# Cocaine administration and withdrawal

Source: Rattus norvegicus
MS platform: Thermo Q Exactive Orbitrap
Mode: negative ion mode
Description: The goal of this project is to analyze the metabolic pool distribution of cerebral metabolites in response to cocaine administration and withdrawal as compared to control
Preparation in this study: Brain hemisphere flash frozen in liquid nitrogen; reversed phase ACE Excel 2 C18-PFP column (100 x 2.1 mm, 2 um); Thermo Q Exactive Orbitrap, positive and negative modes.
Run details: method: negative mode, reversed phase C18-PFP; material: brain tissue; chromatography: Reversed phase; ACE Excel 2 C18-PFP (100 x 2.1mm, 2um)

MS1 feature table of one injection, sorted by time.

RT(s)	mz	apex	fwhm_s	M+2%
356	657.4	1.9e4	7	-
356	382.2	1.6e4	2	-
356	593.6	1.5e4	20	-
356	805.3	1.4e4	2	-
356	929.1	1.3e4	9	-
356	605.3	1.3e4	7	-
356	709.0	1.2e4	13	-
356	687.5	1.1e4	7	-
356	823.6	1.0e4	6	-
356	973.2	8.8e3	3	-
356	461.4	7.1e3	8	-
356	654.2	7.0e3	4	-
356	880.5	6.9e3	3	-
357	885.1	2.2e4	6	-
357	674.8	2.1e4	9	-
357	639.3	1.4e4	4	-
357	635.9	1.4e4	3	-
357	901.2	1.2e4	3	-
357	640.0	1.2e4	3	-
357	710.2	9.9e3	3	-
357	998.7	9.0e3	5	-
357	433.3	9.0e3	6	-
357	779.2	8.4e3	5	-
357	967.2	6.7e3	4	-
357	681.2	6.3e3	5	-
357	197.1	5.8e3	2	-
357	685.1	5.7e3	10	-
357	352.8	2.4e4	3	-
357	587.5	2.3e4	5	-
357	820.0	1.7e4	3	-
357	891.5	1.7e4	6	-
357	944.5	1.3e4	4	-
357	241.2	1.2e4	5	-
357	988.5	9.8e3	6	-
357	715.5	9.4e3	5	-
357	608.5	7.4e3	7	-
357	983.8	6.2e3	6	-
357	707.7	6.1e3	4	-
358	517.5	2.3e4	16	-
358	931.3	1.8e4	12	-
358	826.3	1.4e4	11	-
358	309.3	1.2e4	4	-
358	888.8	1.1e4	3	-
358	911.0	1.1e4	2	-
358	705.7	8.3e3	8	-
358	723.6	7.9e3	5	-
358	755.7	7.8e3	7	-
358	733.4	1.6e4	5	-
358	398.2	1.3e4	3	-
358	682.6	1.2e4	4	-
358	941.5	1.2e4	15	-
358	754.5	9.3e3	9	-
358	973.8	8.1e3	2	-
358	949.6	7.7e3	5	-
358	691.7	7.4e3	10	-
358	670.6	6.2e3	6	-
358	647.7	2.0e4	18	-
358	397.4	1.5e4	6	-
358	354.1	1.4e4	2	-
358	694.4	1.3e4	3	-
358	555.6	1.2e4	3	-
358	798.3	7.3e3	4	-
358	999.7	6.2e3	6	-
358	785.5	6.2e3	4	-
358	507.3	6.1e3	2	-
358	87.0	6.0e3	5	-
359	889.7	2.3e4	5	-
359	398.9	1.9e4	18	-
359	916.6	1.5e4	4	-
359	983.3	1.3e4	2	-
359	991.9	1.3e4	1	-
359	804.2	1.1e4	7	-
359	373.0	1.1e4	4	-
359	982.0	1.1e4	6	-
359	407.5	1.1e4	2	-
359	870.7	1.0e4	6	-
359	943.8	9.9e3	3	-
359	946.2	9.9e3	7	-
359	498.8	8.4e3	6	-
359	772.7	7.8e3	6	-
359	336.4	7.7e3	4	-
359	695.7	7.3e3	3	-
359	806.3	6.9e3	5	-
359	159.0	6.3e3	13	-
359	732.5	3.0e4	6	-
359	630.7	2.0e4	5	-
359	885.6	1.3e4	3	-
359	827.1	1.3e4	7	-
359	356.5	1.2e4	4	-
359	869.7	1.0e4	8	-
359	475.4	1.0e4	3	-
359	959.6	9.8e3	3	-
359	887.0	9.0e3	5	-
359	749.6	8.2e3	3	-
359	183.1	7.2e3	6	-
359	937.2	6.2e3	4	-
359	137.1	6.0e3	6	-
359	431.3	5.7e3	7	-
360	726.6	2.8e4	12	-
360	299.3	2.5e4	2	-
